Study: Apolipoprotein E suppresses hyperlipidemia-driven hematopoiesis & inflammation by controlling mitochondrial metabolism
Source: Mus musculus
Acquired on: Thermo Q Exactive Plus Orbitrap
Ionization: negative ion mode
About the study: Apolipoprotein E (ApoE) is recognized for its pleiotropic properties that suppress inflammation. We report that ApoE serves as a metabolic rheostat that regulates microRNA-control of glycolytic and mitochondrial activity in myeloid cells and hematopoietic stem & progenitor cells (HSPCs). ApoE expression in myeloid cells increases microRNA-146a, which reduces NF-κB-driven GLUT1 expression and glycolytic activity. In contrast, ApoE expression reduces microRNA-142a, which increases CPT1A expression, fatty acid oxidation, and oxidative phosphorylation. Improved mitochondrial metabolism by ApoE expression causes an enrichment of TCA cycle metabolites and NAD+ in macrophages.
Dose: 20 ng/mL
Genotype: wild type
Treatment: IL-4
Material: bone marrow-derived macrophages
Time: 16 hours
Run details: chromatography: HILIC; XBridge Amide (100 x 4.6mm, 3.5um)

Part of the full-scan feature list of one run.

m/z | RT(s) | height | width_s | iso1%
379.1474 | 181 | 1.1e5 | 7 | -
379.1802 | 181 | 1.0e5 | 10 | -
60.0200 | 181 | 7.8e4 | 51 | -
365.1405 | 182 | 1.0e6 | 8 | -
132.9004 | 182 | 9.1e5 | 18 | -
168.9897 | 182 | 8.7e5 | 12 | -
221.1550 | 182 | 8.1e5 | 8 | -
233.1550 | 182 | 6.9e5 | 10 | -
321.1385 | 182 | 6.7e5 | 10 | -
223.0649 | 182 | 6.5e5 | 12 | -
214.0724 | 182 | 6.4e5 | 8 | -
212.9796 | 182 | 6.0e5 | 10 | -
293.1434 | 182 | 5.7e5 | 8 | -
252.0738 | 182 | 5.5e5 | 8 | -
584.3394 | 182 | 5.4e5 | 7 | -
325.3119 | 182 | 5.1e5 | 10 | -
390.2406 | 182 | 5.0e5 | 8 | -
335.1541 | 182 | 4.9e5 | 10 | -
393.2785 | 182 | 4.5e5 | 8 | -
256.0502 | 182 | 4.3e5 | 10 | -
461.2919 | 182 | 4.2e5 | 12 | 30
297.2076 | 182 | 3.5e5 | 13 | -
235.1707 | 182 | 3.2e5 | 10 | -
367.3592 | 182 | 3.2e5 | 12 | -
308.0451 | 182 | 2.6e5 | 12 | -
210.9321 | 182 | 2.5e5 | 12 | -
359.1658 | 182 | 2.4e5 | 8 | -
463.3078 | 182 | 2.4e5 | 10 | -
198.8613 | 182 | 2.2e5 | 12 | -
399.3127 | 182 | 2.1e5 | 8 | -
165.0197 | 182 | 2.1e5 | 15 | -
403.1927 | 182 | 2.1e5 | 10 | -
245.1034 | 182 | 1.8e5 | 8 | -
404.1513 | 182 | 1.7e5 | 8 | -
236.9532 | 182 | 1.7e5 | 7 | -
321.1746 | 182 | 1.5e5 | 15 | -
138.8903 | 182 | 1.3e5 | 15 | -
381.1957 | 182 | 1.2e5 | 8 | -
371.2813 | 182 | 1.2e5 | 12 | -
268.0500 | 182 | 1.1e5 | 7 | -
437.2222 | 182 | 1.1e5 | 7 | -
381.3747 | 182 | 1.0e5 | 8 | -
393.1961 | 182 | 9.7e4 | 10 | -
236.9716 | 182 | 8.0e4 | 22 | -
417.3233 | 184 | 1.3e6 | 8 | 28
279.1277 | 184 | 1.2e6 | 10 | 13
242.0345 | 184 | 1.1e6 | 10 | -
188.9867 | 184 | 7.3e5 | 10 | -
229.0543 | 184 | 7.3e5 | 10 | -
307.1228 | 184 | 6.0e5 | 12 | -
405.2081 | 184 | 4.8e5 | 7 | -
91.0304 | 184 | 3.6e5 | 97 | -
437.2916 | 184 | 3.6e5 | 10 | -
391.2623 | 184 | 3.2e5 | 7 | -
417.2520 | 184 | 3.2e5 | 7 | -
437.2419 | 184 | 3.1e5 | 10 | -
413.2920 | 184 | 2.9e5 | 10 | -
416.0229 | 184 | 2.8e5 | 35 | -
339.3277 | 184 | 2.5e5 | 10 | -
361.1879 | 184 | 2.3e5 | 8 | -
169.8343 | 184 | 2.3e5 | 8 | -
248.1659 | 184 | 2.1e5 | 7 | -
167.8371 | 184 | 1.9e5 | 12 | -
254.0346 | 184 | 1.8e5 | 7 | -
481.2819 | 184 | 1.8e5 | 7 | -
301.1121 | 184 | 1.8e5 | 10 | -
262.0361 | 184 | 1.8e5 | 8 | -
365.2476 | 184 | 1.8e5 | 7 | -
399.2764 | 184 | 1.7e5 | 10 | -
298.0608 | 184 | 1.6e5 | 12 | -
363.1492 | 184 | 1.6e5 | 13 | -
570.3239 | 184 | 1.6e5 | 7 | -
275.0363 | 184 | 1.5e5 | 8 | -
357.2657 | 184 | 1.5e5 | 13 | -
343.2498 | 184 | 1.5e5 | 15 | -
439.3080 | 184 | 1.3e5 | 7 | -
369.3022 | 184 | 1.2e5 | 15 | -
233.0492 | 184 | 1.1e5 | 8 | -
171.8320 | 184 | 1.1e5 | 12 | -
312.0398 | 184 | 1.0e5 | 10 | -
307.0863 | 184 | 1.0e5 | 12 | -
353.3434 | 184 | 9.9e4 | 8 | -
351.1493 | 184 | 9.7e4 | 10 | -
309.1020 | 186 | 9.4e5 | 10 | -
209.0492 | 186 | 4.7e5 | 13 | -
310.0607 | 186 | 4.0e5 | 12 | -
181.1602 | 186 | 2.7e5 | 8 | -
194.0827 | 186 | 2.4e5 | 7 | -
387.2763 | 186 | 2.3e5 | 15 | -
275.1691 | 186 | 2.2e5 | 13 | -
286.1301 | 186 | 2.0e5 | 12 | -
387.3125 | 186 | 1.6e5 | 8 | -
401.3283 | 186 | 1.5e5 | 12 | -
365.3436 | 186 | 1.4e5 | 7 | -
283.1921 | 186 | 1.2e5 | 13 | -
265.1119 | 187 | 9.3e5 | 10 | -
183.0051 | 187 | 6.6e5 | 10 | -
297.2805 | 187 | 6.1e5 | 13 | -
257.1762 | 187 | 3.6e5 | 13 | -
284.0449 | 187 | 1.8e5 | 13 | -
